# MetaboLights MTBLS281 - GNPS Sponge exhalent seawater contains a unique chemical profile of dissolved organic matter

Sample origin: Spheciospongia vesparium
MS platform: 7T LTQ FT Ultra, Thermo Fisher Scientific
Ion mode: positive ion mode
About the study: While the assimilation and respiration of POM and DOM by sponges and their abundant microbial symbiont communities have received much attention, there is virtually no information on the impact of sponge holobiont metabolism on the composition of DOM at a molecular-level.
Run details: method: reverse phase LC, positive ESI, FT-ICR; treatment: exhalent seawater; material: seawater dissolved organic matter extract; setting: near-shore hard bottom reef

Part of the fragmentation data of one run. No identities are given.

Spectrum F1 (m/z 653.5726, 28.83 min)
200.930 : 32; 229.044 : 15; 264.191 : 20; 317.178 : 20; 331.260 : 16; 344.307 : 15; 383.064 : 52; 384.089 : 30; 390.349 : 29; 401.277 : 26; 402.410 : 20; 442.343 : 27; 481.325 : 20; 519.346 : 20; 527.296 : 22; 534.016 : 18; 537.228 : 24; 584.902 : 17; 595.107 : 32; 597.438 : 16; 599.515 : 21; 610.375 : 43; 611.598 : 22; 618.607 : 41; 619.379 : 34; 626.460 : 46; 636.272 : 100; 637.257 : 89

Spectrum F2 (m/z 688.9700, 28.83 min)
244.143 : 11; 331.069 : 12; 340.131 : 25; 342.309 : 24; 365.348 : 18; 421.820 : 15; 435.160 : 14; 453.203 : 12; 454.411 : 15; 536.705 : 15; 543.768 : 17; 555.996 : 12; 561.492 : 44; 605.271 : 13; 609.746 : 11; 614.480 : 14; 615.378 : 12; 620.005 : 18; 630.352 : 13; 643.064 : 27; 644.345 : 55; 650.266 : 16; 652.612 : 17; 653.374 : 41; 656.748 : 22; 661.251 : 16; 670.281 : 96; 671.198 : 100

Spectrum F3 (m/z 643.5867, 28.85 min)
267.177 : 16; 278.876 : 13; 377.304 : 15; 438.991 : 16; 441.232 : 16; 453.175 : 27; 463.206 : 16; 484.071 : 24; 487.517 : 19; 515.225 : 17; 518.464 : 21; 557.127 : 29; 560.291 : 19; 571.337 : 14; 581.721 : 12; 584.763 : 17; 597.148 : 33; 598.130 : 37; 599.393 : 34; 600.738 : 50; 606.320 : 13; 607.328 : 26; 608.283 : 26; 615.485 : 28; 616.347 : 12; 625.279 : 100; 625.780 : 46; 626.339 : 48

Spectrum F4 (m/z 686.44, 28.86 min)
309.685 : 15; 328.101 : 12; 372.265 : 36; 408.891 : 12; 462.317 : 12; 467.178 : 13; 469.234 : 17; 485.344 : 12; 491.089 : 12; 494.422 : 11; 511.584 : 12; 529.130 : 20; 565.071 : 13; 586.483 : 11; 604.183 : 15; 612.640 : 16; 620.311 : 14; 622.586 : 21; 625.644 : 28; 641.279 : 27; 642.183 : 13; 643.030 : 17; 645.265 : 13; 655.923 : 11; 659.111 : 18; 667.124 : 18; 668.280 : 100; 669.299 : 39

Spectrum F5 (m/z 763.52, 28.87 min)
277.057 : 20; 400.056 : 22; 411.343 : 23; 459.449 : 60; 462.754 : 20; 467.419 : 43; 489.176 : 20; 517.329 : 31; 540.001 : 24; 552.821 : 19; 565.538 : 42; 619.243 : 24; 635.404 : 64; 645.837 : 20; 649.286 : 18; 655.345 : 22; 682.503 : 20; 687.494 : 18; 701.168 : 20; 702.075 : 34; 703.298 : 45; 719.518 : 100; 720.437 : 31; 725.094 : 42; 727.072 : 44; 728.237 : 45; 731.411 : 21; 745.412 : 45

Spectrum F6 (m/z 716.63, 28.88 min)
269.999 : 23; 360.276 : 31; 406.322 : 50; 432.153 : 24; 450.226 : 56; 461.164 : 30; 539.842 : 31; 570.378 : 45; 573.653 : 38; 588.127 : 21; 589.103 : 41; 596.781 : 31; 605.092 : 25; 612.444 : 100; 619.322 : 24; 620.216 : 22; 655.305 : 30; 656.909 : 29; 658.485 : 32; 659.563 : 23; 662.933 : 29; 669.923 : 20; 671.577 : 28; 672.485 : 41; 673.446 : 35; 681.009 : 41; 698.250 : 100; 710.641 : 32

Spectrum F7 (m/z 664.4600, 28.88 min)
396.204 : 4; 453.264 : 2; 459.367 : 2; 463.379 : 3; 468.367 : 4; 496.337 : 6; 537.251 : 2; 544.503 : 8; 551.208 : 19; 552.208 : 34; 561.344 : 2; 607.231 : 52; 608.241 : 100; 618.237 : 3; 620.232 : 4; 621.482 : 3; 646.502 : 6; 647.027 : 2; 647.610 : 2; 664.451 : 5

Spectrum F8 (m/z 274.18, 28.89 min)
160.023 : 6; 174.075 : 7; 186.054 : 11; 188.173 : 6; 197.926 : 6; 200.190 : 7; 201.110 : 5; 202.037 : 11; 203.018 : 7; 204.164 : 5; 214.126 : 26; 215.205 : 14; 216.175 : 15; 217.012 : 11; 228.110 : 12; 228.974 : 10; 230.128 : 22; 231.177 : 19; 232.072 : 19; 232.834 : 6; 244.200 : 9; 245.227 : 11; 246.116 : 22; 247.114 : 10; 250.790 : 5; 256.094 : 100; 257.143 : 29; 264.972 : 9

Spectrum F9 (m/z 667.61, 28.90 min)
211.075 : 14; 278.303 : 17; 331.327 : 18; 342.862 : 15; 376.091 : 16; 424.152 : 14; 449.443 : 17; 486.441 : 26; 491.363 : 16; 522.215 : 35; 527.414 : 24; 539.442 : 18; 540.913 : 16; 543.569 : 24; 599.536 : 15; 607.315 : 25; 608.342 : 18; 610.540 : 30; 621.065 : 42; 621.868 : 25; 622.906 : 20; 623.453 : 16; 624.429 : 29; 626.138 : 21; 631.462 : 25; 649.169 : 100; 649.803 : 15; 650.330 : 51

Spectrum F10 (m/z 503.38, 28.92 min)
193.044 : 16; 281.289 : 8; 307.192 : 11; 315.082 : 7; 340.316 : 10; 341.208 : 7; 356.843 : 16; 358.397 : 7; 361.209 : 7; 377.303 : 7; 389.148 : 8; 394.156 : 7; 403.298 : 10; 404.935 : 10; 405.954 : 10; 407.181 : 7; 431.237 : 9; 435.150 : 11; 442.944 : 7; 457.099 : 19; 458.143 : 10; 459.091 : 30; 463.330 : 6; 475.227 : 21; 476.376 : 7; 485.351 : 100; 486.258 : 34; 487.290 : 74

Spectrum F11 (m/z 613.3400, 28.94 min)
282.046 : 13; 305.075 : 11; 347.384 : 11; 365.096 : 12; 371.224 : 15; 409.173 : 9; 425.076 : 11; 445.192 : 11; 484.471 : 13; 485.398 : 18; 505.059 : 9; 513.294 : 11; 525.431 : 14; 528.134 : 11; 531.347 : 15; 545.192 : 17; 552.981 : 14; 554.144 : 28; 554.705 : 12; 556.542 : 10; 569.260 : 44; 571.679 : 14; 577.424 : 13; 583.315 : 12; 585.562 : 10; 594.438 : 27; 595.326 : 100; 596.188 : 38

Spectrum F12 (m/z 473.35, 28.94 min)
197.252 : 3; 271.200 : 3; 295.250 : 3; 297.089 : 3; 324.260 : 3; 328.262 : 3; 333.229 : 3; 345.300 : 3; 363.044 : 3; 399.117 : 2; 402.192 : 3; 410.223 : 3; 413.252 : 76; 414.228 : 4; 417.313 : 3; 419.009 : 3; 428.312 : 5; 429.195 : 18; 430.174 : 7; 431.231 : 100; 437.367 : 4; 438.275 : 3; 441.314 : 3; 445.152 : 7; 446.078 : 3; 454.158 : 10; 455.052 : 45; 456.153 : 19
